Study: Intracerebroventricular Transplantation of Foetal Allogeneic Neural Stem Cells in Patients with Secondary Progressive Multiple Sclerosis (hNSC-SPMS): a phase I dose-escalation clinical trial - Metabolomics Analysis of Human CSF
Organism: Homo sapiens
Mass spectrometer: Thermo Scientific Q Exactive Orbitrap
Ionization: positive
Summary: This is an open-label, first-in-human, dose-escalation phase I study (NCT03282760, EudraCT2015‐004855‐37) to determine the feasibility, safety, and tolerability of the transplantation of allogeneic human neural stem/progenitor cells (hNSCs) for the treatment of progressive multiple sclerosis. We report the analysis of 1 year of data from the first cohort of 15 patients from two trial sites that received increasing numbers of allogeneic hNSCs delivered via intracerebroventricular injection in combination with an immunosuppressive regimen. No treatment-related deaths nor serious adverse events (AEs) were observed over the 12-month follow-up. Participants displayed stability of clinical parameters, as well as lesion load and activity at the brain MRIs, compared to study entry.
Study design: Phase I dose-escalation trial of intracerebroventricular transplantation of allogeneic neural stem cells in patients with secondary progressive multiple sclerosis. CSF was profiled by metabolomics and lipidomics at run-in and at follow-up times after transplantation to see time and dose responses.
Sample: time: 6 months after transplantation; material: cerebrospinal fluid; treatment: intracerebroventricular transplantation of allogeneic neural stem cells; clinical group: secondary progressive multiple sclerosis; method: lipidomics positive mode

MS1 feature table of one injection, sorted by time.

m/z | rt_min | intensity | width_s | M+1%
221.1600 | 4.79 | 3.8e4 | 5 | -
177.9809 | 4.79 | 3.5e4 | 5 | -
216.0280 | 4.79 | 3.3e4 | 5 | -
159.9702 | 4.79 | 3.2e4 | 5 | -
217.0119 | 4.79 | 2.6e4 | 25 | -
284.3315 | 4.79 | 2.4e4 | 5 | -
141.9835 | 4.81 | 1.8e5 | 7 | -
181.0146 | 4.81 | 1.7e5 | 7 | -
247.1667 | 4.81 | 1.2e5 | 10 | -
175.9854 | 4.81 | 1.0e5 | 7 | -
183.0101 | 4.81 | 9.2e4 | 7 | -
262.9818 | 4.81 | 7.9e4 | 7 | -
175.0014 | 4.81 | 6.2e4 | 5 | -
182.0224 | 4.81 | 5.8e4 | 7 | -
204.9939 | 4.81 | 4.9e4 | 7 | -
202.9944 | 4.81 | 4.3e4 | 5 | -
262.8884 | 4.81 | 4.1e4 | 4 | -
280.9544 | 4.83 | 5.1e4 | 7 | -
146.1653 | 4.83 | 4.3e4 | 5 | -
362.9575 | 4.86 | 3.4e4 | 5 | -
278.1796 | 4.90 | 1.4e4 | 5 | -
144.9849 | 4.90 | 1.3e4 | 5 | -
